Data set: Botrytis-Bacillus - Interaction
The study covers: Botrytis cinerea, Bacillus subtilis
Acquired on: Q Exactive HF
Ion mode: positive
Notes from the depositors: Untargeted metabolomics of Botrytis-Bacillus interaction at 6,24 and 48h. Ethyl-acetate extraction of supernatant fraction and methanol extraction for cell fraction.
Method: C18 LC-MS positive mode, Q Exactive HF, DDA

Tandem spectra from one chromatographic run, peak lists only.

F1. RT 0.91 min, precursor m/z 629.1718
S [over 25%]:
359.0717 369.0560
M [5 to 25%]:
341.0607 601.1786
W [up to 5%]:
82.9556 181.8753 204.9975 218.1415 235.0195 272.0024 303.3403 323.0499 583.1699

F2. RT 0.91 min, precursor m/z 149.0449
S [over 25%]:
73.0472 75.0266 91.0578 93.0369 121.0284 149.0445
M [5 to 25%]:
65.0392 67.0549 102.0723 114.9365 121.0387 123.0437 126.8663

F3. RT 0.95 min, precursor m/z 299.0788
S [over 25%]:
91.0575 281.0530 283.0273 285.0273
M [5 to 25%]:
73.0473 192.1293 211.0288 268.9956

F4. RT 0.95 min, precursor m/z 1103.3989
S [over 25%]:
359.0710 601.1772
M [5 to 25%]:
223.0287 323.0506 341.0593 358.0717 583.1686 600.1734
W [up to 5%]:
199.1675 272.0015 447.1016 724.5030

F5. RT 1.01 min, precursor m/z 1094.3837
S [over 25%]:
333.0531 575.1591
M [5 to 25%]:
303.3520 330.0289 467.0970 721.1370
W [up to 5%]:
89.9078 153.1000 202.8231 208.9997 265.9032 303.3137 315.0458 329.9029 348.0390 721.5397 862.1240

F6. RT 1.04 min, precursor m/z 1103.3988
S [over 25%]:
218.2119 359.0712 601.1776
M [5 to 25%]:
218.1859 323.0498 341.0636 358.0760 583.1659 600.1779
W [up to 5%]:
90.0085 152.0057 241.1137 303.3148 303.3460 395.2975 1073.7422

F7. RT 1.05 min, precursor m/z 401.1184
S [over 25%]:
359.0716
M [5 to 25%]:
323.0521 341.0616 383.1089 401.1187
W [up to 5%]:
91.9261 157.1078 373.2849

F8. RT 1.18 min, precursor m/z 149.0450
S [over 25%]:
73.0473 75.0265 91.0580 93.0369 121.0283 149.0441
M [5 to 25%]:
65.0392 115.9702 116.9661 131.0325 139.8798

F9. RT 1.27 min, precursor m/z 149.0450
S [over 25%]:
73.0474 75.0265 91.0579 93.0373 115.9702 121.0288 149.0445
M [5 to 25%]:
60.9196 65.0394 88.9881 119.0211 121.0388 138.9859

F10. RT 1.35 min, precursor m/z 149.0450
S [over 25%]:
73.0475 75.0270 91.0580 93.0373 121.0283 149.0445
M [5 to 25%]:
65.0394 65.0757 115.9702 121.0384 121.0644 142.9296

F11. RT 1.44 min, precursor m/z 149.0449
S [over 25%]:
73.0474 75.0266 91.0579 93.0374 121.0290 149.0445
M [5 to 25%]:
69.8933 115.9703 121.0387

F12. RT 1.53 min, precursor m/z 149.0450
S [over 25%]:
73.0472 75.0266 91.0578 93.0373 121.0290 149.0445
M [5 to 25%]:
65.0391 111.0452 115.9698 116.9660 121.0380 138.9865

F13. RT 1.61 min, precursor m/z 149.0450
S [over 25%]:
73.0473 91.0579 93.0372 121.0284 149.0450
M [5 to 25%]:
65.0392 75.0267 79.9494 115.9701 116.9670 121.0389 138.9868

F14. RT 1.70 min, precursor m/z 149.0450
S [over 25%]:
73.0472 91.0579 93.0367 115.9702 121.0285 149.0444
M [5 to 25%]:
65.0393 75.0267 81.8780 116.9664 121.0391

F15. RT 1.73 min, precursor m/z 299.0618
S [over 25%]:
299.0616
M [5 to 25%]:
91.0577 222.1637 222.1892 268.9970 283.0310 285.0287
W [up to 5%]:
73.0473 76.0826 112.1469 196.8130 254.2322 266.9989 268.2599

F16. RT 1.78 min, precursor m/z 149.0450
S [over 25%]:
73.0474 91.0579 93.0369 121.0291 149.0447
M [5 to 25%]:
56.9707 65.0392 75.0267 115.9701 121.0378 121.0661

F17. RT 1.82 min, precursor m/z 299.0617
S [over 25%]:
299.0616
M [5 to 25%]:
91.0581 266.9973 283.0299 285.0277
W [up to 5%]:
110.0672 118.9811 134.1650 137.8791 296.2230

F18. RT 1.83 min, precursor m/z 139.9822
S [over 25%]:
116.9663 139.9821
M [5 to 25%]:
80.9457 98.9560
W [up to 5%]:
67.9856 73.0669 73.9801 74.0970 75.9910 134.9768

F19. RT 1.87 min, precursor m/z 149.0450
S [over 25%]:
73.0473 75.0266 91.0581 93.0368 115.9703 121.0285 121.0392 149.0448
M [5 to 25%]:
65.0390 116.9668 138.9861

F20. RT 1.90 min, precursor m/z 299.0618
S [over 25%]:
299.0616
M [5 to 25%]:
283.0294 285.0278
W [up to 5%]:
164.9777 266.9983

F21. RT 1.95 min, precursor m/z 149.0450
S [over 25%]:
73.0473 91.0578 93.0369 121.0285 149.0447
M [5 to 25%]:
75.0268 79.9496 115.9698 116.9666 137.1488

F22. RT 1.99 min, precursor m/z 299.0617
S [over 25%]:
299.0614
M [5 to 25%]:
91.0577 283.0298 285.0268
W [up to 5%]:
73.0472 171.0485

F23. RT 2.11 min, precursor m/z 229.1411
S [over 25%]:
229.1410
M [5 to 25%]:
58.0903 66.9503 171.9890 223.0085
W [up to 5%]:
129.9068

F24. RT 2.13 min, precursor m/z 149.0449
S [over 25%]:
73.0473 75.0268 91.0578 93.0372 121.0286 149.0446
M [5 to 25%]:
65.0390 73.0149 88.0226 97.8686 115.9701 121.0387 138.9854

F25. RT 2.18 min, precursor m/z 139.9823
S [over 25%]:
116.9662 139.9822
M [5 to 25%]:
74.0971 80.9456 98.9561
W [up to 5%]:
57.9355 89.8613 137.1565

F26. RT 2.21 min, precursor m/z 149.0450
S [over 25%]:
73.0475 91.0579 93.0373 121.0288 149.0443
M [5 to 25%]:
65.0393 75.0267 79.9499 93.0535 115.9705 116.9663 121.0378 121.0483 124.9401 138.9854

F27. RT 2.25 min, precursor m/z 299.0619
S [over 25%]:
283.0285 299.0617
M [5 to 25%]:
192.0752 241.2064 285.0278

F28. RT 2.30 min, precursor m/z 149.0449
S [over 25%]:
73.0473 91.0578 93.0373 121.0283 149.0446
M [5 to 25%]:
65.0393 75.0267 115.9701 116.9662 133.0152 138.1539

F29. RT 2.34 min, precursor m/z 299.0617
S [over 25%]:
299.0617
M [5 to 25%]:
91.0133 91.0576 223.9807 283.0297 285.0284
W [up to 5%]:
252.0259

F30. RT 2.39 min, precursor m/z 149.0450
S [over 25%]:
73.0473 91.0578 93.0373 115.9701 121.0285 149.0443
M [5 to 25%]:
65.0393 75.0268 91.9538 116.9659 131.9571

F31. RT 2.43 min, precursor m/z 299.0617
S [over 25%]:
299.0619
M [5 to 25%]:
91.0581 223.9614 223.9841 237.9513 266.9995 283.0291 285.0271
W [up to 5%]:
192.1606

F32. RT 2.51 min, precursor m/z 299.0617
S [over 25%]:
299.0614
M [5 to 25%]:
66.8961 91.0580 97.9067 135.0803 196.8054 221.1746 223.9771 268.9943 283.0316 285.0280

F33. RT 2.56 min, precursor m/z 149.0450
S [over 25%]:
73.0472 75.0268 91.0580 93.0374 115.9701 121.0285 149.0449
M [5 to 25%]:
65.0391 68.9779 93.0696 116.9659 121.0383 136.0007

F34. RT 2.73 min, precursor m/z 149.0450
S [over 25%]:
73.0473 91.0580 93.0377 121.0284 149.0451
M [5 to 25%]:
57.8994 65.0392 70.0433 75.0267 115.9704 116.8749 116.9667 121.0396 121.0643 138.9862

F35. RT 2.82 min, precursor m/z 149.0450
S [over 25%]:
73.0474 75.0268 91.0579 93.0371 115.9703 121.0286 149.0446
M [5 to 25%]:
56.0764 65.0391 80.0976 114.8593 121.0388 144.0715

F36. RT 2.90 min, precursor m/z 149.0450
S [over 25%]:
73.0474 91.0579 93.0375 121.0286 121.0390 149.0452
M [5 to 25%]:
65.0390 75.0269 78.0210 115.9702

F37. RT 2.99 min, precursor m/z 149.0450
S [over 25%]:
73.0473 91.0580 93.0368 121.0284 149.0451
M [5 to 25%]:
65.0392 75.0047 75.0267 115.9701 121.0388

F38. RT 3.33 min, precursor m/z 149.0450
S [over 25%]:
73.0474 91.0579 93.0373 121.0289 149.0450
M [5 to 25%]:
65.0393 75.0268 79.9490 115.9702 138.9871

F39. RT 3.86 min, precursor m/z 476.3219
S [over 25%]:
74.0970
M [5 to 25%]:
57.0706 183.8713 426.2570

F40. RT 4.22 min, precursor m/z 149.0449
S [over 25%]:
73.0474 91.0579 93.0374 121.0284 149.0441
M [5 to 25%]:
65.0390 75.0266 115.9703 121.0388

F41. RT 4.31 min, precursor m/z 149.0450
S [over 25%]:
73.0473 75.0267 91.0579 93.0370 121.0289 149.0452
M [5 to 25%]:
65.0392 93.0700 104.1227 115.1362 115.9696 121.0386

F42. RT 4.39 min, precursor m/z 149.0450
S [over 25%]:
73.0474 75.0267 91.0577 93.0370 121.0289 149.0451
M [5 to 25%]:
62.0436 65.0392 93.0542 119.9073 121.0385

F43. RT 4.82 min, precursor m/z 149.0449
S [over 25%]:
73.0473 91.0580 93.0367 121.0289 149.0448
M [5 to 25%]:
65.0393 75.0270 121.0377 121.0659

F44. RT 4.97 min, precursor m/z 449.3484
S [over 25%]:
74.0970 376.2593
M [5 to 25%]:
57.0706 293.1860 302.1862
W [up to 5%]:
94.0614 209.1284 275.1750 292.2016 358.2492 376.2155 394.2707 449.3489

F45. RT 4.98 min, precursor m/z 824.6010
S [over 25%]:
74.0970 376.2597 449.3489
M [5 to 25%]:
275.1187
W [up to 5%]:
193.1099 228.7941 278.8961 280.7138 432.7345 526.6450

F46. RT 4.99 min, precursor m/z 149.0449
S [over 25%]:
73.0473 91.0579 121.0285 149.0441
M [5 to 25%]:
55.0374 61.0385 65.0392 75.0266 79.0550 87.0021 93.0375 115.9703 121.0389

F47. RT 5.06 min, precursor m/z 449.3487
S [over 25%]:
74.0970 376.2591
M [5 to 25%]:
57.0705 302.1855 303.3352
W [up to 5%]:
72.8907 82.0022 252.9902 422.2592

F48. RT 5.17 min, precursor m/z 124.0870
S [over 25%]:
124.0870
M [5 to 25%]:
83.0607

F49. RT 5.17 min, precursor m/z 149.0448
S [over 25%]:
73.0473 75.0265 91.0578 93.0367 121.0288 149.0449
M [5 to 25%]:
65.0392 101.1085 127.8662

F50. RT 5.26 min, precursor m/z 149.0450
S [over 25%]:
73.0473 91.0578 93.0369 121.0286 149.0447
M [5 to 25%]:
53.0619 65.0392 75.0267 121.0389

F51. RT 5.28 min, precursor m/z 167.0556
S [over 25%]:
85.9899 95.0494 121.1011 125.1063 139.1226 167.0549
